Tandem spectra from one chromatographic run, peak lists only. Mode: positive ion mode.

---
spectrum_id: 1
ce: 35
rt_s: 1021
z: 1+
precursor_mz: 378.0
moz: [310.0]
int: [100]

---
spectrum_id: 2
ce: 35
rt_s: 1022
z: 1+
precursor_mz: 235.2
moz: [86.1]
int: [100]

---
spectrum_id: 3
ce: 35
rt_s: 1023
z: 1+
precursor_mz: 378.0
moz: [310.0]
int: [100]

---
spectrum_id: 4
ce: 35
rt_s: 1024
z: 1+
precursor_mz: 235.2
moz: [86.1]
int: [100]

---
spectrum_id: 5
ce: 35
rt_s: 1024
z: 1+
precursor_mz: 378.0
moz: [310.0]
int: [100]

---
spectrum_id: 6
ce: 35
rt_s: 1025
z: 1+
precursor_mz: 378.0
moz: [310.0]
int: [100]

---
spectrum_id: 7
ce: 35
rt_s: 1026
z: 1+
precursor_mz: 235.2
moz: [86.1]
int: [100]

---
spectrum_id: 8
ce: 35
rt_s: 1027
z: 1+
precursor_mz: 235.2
moz: [86.1]
int: [100]

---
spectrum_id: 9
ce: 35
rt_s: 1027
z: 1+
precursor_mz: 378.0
moz: [310.0]
int: [100]

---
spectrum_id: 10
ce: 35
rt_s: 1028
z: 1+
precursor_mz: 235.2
moz: [86.1]
int: [100]

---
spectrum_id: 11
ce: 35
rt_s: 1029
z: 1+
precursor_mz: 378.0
moz: [310.0]
int: [100]

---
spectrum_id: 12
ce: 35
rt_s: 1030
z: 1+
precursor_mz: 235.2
moz: [86.1]
int: [100]

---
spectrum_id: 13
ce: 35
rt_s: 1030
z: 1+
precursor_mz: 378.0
moz: [310.0]
int: [100]

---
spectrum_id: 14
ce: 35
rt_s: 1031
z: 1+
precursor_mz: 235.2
moz: [86.1]
int: [100]

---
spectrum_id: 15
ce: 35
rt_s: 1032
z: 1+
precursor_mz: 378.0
moz: [309.9]
int: [100]

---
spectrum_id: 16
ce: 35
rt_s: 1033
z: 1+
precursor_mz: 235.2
moz: [86.1]
int: [100]

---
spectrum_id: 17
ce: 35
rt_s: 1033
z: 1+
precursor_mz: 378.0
moz: [310.0]
int: [100]

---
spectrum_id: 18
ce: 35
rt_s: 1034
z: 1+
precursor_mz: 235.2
moz: [86.1]
int: [100]

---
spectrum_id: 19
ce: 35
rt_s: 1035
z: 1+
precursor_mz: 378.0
moz: [309.9]
int: [100]

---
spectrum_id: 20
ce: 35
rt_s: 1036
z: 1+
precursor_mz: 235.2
moz: [86.1]
int: [100]

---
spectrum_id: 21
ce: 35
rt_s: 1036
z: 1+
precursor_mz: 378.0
moz: [310.0]
int: [100]

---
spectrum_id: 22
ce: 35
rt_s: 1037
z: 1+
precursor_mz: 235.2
moz: [86.2]
int: [100]

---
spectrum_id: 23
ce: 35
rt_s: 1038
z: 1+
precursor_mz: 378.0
moz: [310.0]
int: [100]

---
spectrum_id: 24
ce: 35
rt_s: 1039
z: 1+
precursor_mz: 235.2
moz: [86.1]
int: [100]

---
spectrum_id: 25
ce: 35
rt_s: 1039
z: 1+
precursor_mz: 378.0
moz: [310.0]
int: [100]

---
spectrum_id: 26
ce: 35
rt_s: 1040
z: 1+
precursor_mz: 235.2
moz: [86.1]
int: [100]

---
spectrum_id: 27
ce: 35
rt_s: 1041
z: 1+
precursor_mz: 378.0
moz: [309.9]
int: [100]

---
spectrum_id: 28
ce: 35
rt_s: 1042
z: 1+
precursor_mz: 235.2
moz: [86.1]
int: [100]

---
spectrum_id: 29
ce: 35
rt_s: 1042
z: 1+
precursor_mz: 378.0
moz: [310.0]
int: [100]

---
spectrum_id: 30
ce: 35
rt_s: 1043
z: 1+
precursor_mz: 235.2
moz: [86.1]
int: [100]

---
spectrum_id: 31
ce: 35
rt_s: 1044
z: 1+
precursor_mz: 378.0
moz: [310.0]
int: [100]

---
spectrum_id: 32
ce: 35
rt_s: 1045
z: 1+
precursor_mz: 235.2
moz: [86.1]
int: [100]

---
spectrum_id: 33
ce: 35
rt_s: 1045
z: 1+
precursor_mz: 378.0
moz: [310.0]
int: [100]

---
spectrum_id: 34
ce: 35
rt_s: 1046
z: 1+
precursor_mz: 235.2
moz: [86.1]
int: [100]

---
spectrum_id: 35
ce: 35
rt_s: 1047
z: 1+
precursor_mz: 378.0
moz: [310.0]
int: [100]

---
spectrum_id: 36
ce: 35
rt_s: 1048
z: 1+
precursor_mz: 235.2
moz: [86.2]
int: [100]

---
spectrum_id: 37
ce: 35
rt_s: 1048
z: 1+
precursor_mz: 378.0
moz: [309.9]
int: [100]

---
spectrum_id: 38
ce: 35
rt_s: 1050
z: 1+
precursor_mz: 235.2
moz: [86.1]
int: [100]

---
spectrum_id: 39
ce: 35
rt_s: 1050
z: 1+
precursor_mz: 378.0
moz: [310.0]
int: [100]

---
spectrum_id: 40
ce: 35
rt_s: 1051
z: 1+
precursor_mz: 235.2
moz: [86.1]
int: [100]

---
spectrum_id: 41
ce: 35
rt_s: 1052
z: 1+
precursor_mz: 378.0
moz: [309.9]
int: [100]

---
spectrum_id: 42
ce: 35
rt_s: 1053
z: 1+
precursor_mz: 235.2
moz: [86.1]
int: [100]

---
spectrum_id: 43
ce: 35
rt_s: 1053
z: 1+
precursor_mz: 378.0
moz: [310.0]
int: [100]

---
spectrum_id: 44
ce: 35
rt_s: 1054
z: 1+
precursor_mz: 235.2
moz: [86.1]
int: [100]

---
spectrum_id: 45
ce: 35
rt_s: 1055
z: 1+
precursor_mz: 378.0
moz: [310.0]
int: [100]

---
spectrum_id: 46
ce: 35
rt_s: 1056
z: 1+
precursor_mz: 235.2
moz: [86.1]
int: [100]

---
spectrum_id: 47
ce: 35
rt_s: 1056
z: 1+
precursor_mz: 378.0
moz: [310.0]
int: [100]

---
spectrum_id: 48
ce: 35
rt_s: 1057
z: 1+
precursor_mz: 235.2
moz: [86.1]
int: [100]

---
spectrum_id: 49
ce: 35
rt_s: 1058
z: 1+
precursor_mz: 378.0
moz: [310.0]
int: [100]

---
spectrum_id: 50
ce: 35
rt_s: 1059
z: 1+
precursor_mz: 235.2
moz: [86.1]
int: [100]

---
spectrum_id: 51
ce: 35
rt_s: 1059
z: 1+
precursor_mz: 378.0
moz: [310.0]
int: [100]

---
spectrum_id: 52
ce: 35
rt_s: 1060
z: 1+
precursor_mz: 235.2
moz: [86.1]
int: [100]

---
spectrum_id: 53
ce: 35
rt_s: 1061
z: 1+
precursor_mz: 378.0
moz: [310.0]
int: [100]

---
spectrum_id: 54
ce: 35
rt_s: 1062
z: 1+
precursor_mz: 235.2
moz: [86.2]
int: [100]

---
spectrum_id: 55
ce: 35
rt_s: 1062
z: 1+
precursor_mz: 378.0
moz: [310.0]
int: [100]

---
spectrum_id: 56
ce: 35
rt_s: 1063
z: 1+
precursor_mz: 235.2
moz: [86.1]
int: [100]

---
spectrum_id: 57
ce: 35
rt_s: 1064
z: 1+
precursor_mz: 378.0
moz: [309.9]
int: [100]

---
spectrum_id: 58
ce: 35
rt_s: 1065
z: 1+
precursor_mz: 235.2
moz: [86.1]
int: [100]

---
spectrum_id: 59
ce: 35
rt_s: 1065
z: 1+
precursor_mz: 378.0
moz: [310.0]
int: [100]

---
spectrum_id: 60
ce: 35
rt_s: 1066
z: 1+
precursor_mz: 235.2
moz: [86.1]
int: [100]

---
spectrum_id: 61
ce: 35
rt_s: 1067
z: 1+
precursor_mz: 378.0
moz: [310.0]
int: [100]

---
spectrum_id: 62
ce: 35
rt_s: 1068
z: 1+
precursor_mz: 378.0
moz: [310.0]
int: [100]

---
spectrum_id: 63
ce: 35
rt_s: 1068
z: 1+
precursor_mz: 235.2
moz: [86.1]
int: [100]

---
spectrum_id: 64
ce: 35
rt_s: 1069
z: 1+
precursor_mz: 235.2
moz: [86.1]
int: [100]

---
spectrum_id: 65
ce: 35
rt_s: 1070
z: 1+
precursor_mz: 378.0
moz: [310.0]
int: [100]

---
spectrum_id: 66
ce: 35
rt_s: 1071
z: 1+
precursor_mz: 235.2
moz: [86.2]
int: [100]

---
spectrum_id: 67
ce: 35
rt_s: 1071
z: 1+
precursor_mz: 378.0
moz: [310.0]
int: [100]

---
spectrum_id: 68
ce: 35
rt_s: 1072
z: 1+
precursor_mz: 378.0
moz: [309.9]
int: [100]

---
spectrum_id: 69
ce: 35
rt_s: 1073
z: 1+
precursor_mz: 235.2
moz: [86.1]
int: [100]

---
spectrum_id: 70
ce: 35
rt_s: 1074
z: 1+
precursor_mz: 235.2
moz: [86.1]
int: [100]

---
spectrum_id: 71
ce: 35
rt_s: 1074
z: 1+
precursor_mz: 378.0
moz: [310.0]
int: [100]

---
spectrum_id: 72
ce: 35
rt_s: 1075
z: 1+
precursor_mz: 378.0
moz: [310.0]
int: [100]

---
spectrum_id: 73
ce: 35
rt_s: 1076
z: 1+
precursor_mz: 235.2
moz: [86.1]
int: [100]

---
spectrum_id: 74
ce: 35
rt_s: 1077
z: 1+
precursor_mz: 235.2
moz: [86.1]
int: [100]

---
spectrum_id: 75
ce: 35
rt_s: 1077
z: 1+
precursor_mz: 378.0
moz: [309.9]
int: [100]

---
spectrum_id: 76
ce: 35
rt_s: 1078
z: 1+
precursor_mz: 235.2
moz: [86.1]
int: [100]

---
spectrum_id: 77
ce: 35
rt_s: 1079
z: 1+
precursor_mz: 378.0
moz: [310.0]
int: [100]

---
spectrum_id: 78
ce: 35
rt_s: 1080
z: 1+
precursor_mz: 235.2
moz: [86.1]
int: [100]

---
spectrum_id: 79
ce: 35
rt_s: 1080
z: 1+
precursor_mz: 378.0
moz: [310.0]
int: [100]

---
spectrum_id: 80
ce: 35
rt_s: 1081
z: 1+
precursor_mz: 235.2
moz: [86.1]
int: [100]

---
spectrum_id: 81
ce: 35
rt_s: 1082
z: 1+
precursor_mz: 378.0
moz: [310.0]
int: [100]

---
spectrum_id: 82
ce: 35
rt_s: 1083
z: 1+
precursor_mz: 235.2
moz: [86.1]
int: [100]

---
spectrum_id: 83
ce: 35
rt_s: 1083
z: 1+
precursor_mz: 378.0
moz: [310.0]
int: [100]

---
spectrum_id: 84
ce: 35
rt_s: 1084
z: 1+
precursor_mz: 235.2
moz: [86.1]
int: [100]

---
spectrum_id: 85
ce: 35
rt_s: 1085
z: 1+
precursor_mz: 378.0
moz: [310.0]
int: [100]

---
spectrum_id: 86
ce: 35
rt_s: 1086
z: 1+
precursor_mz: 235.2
moz: [86.1]
int: [100]

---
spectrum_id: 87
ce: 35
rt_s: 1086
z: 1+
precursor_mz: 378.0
moz: [310.0]
int: [100]

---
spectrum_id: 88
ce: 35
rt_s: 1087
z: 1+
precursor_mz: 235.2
moz: [86.1]
int: [100]

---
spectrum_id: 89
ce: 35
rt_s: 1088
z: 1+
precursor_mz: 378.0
moz: [310.0]
int: [100]

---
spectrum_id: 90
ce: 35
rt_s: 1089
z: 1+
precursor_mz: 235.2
moz: [86.2]
int: [100]

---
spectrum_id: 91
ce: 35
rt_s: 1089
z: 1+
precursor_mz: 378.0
moz: [310.0]
int: [100]

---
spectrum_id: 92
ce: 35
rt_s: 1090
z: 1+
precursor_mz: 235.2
moz: [86.1]
int: [100]

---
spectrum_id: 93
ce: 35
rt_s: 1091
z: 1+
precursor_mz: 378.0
moz: [310.0]
int: [100]

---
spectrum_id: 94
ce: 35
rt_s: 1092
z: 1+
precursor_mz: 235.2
moz: [86.1]
int: [100]

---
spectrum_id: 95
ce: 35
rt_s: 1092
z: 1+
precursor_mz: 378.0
moz: [310.0]
int: [100]

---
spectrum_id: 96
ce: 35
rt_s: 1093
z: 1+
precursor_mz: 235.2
moz: [86.1]
int: [100]

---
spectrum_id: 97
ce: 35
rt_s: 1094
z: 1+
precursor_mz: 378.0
moz: [309.9]
int: [100]

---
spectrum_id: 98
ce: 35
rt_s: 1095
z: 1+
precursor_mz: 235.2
moz: [86.1]
int: [100]

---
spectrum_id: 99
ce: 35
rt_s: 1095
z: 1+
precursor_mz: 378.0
moz: [310.0]
int: [100]

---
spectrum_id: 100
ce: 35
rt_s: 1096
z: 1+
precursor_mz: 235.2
moz: [86.1]
int: [100]

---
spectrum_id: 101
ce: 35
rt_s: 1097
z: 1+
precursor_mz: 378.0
moz: [309.9]
int: [100]

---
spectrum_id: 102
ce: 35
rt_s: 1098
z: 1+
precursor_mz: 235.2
moz: [86.1]
int: [100]

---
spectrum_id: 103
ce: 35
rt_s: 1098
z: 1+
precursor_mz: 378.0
moz: [309.9]
int: [100]

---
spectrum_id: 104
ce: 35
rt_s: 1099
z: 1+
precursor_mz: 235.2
moz: [86.1]
int: [100]

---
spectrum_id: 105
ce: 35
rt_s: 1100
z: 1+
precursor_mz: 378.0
moz: [310.0]
int: [100]

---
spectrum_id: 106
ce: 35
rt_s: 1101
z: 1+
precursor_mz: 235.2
moz: [86.1]
int: [100]

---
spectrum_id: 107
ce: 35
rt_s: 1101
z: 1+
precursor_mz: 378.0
moz: [310.0]
int: [100]

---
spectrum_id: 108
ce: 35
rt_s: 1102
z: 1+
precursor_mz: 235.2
moz: [86.1]
int: [100]

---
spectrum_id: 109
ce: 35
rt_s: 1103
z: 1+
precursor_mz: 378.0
moz: [310.0]
int: [100]

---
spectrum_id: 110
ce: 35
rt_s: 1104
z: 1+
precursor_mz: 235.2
moz: [86.1]
int: [100]

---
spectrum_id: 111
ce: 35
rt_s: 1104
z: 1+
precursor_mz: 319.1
moz: [157.1, 185.1]
int: [100, 5]

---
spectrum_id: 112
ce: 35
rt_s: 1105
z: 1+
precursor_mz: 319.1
moz: [157.2, 185.2]
int: [100, 7]

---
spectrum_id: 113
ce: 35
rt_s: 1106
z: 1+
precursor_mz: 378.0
moz: [310.0]
int: [100]

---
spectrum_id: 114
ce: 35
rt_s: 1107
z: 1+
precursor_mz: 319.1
moz: [157.1, 185.1]
int: [100, 7]

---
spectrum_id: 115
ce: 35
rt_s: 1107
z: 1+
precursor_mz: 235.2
moz: [86.1]
int: [100]

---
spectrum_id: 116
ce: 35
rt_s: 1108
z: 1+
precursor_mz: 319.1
moz: [157.1, 185.1]
int: [100, 4]

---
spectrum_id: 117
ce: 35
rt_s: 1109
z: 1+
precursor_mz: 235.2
moz: [86.1]
int: [100]

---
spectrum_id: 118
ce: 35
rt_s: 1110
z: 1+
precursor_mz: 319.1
moz: [157.1, 185.2]
int: [100, 6]

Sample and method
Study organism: Hevea brasiliensis
Mass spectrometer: LTQ-FT (Thermo Fisher Scientific)
Sample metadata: tissue: leaf; isolate: KDRI2022_MSR1_SSP002; organism: Hevea brasiliensis
Data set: Hevea brasiliensis leaf metabolite analysis
Repository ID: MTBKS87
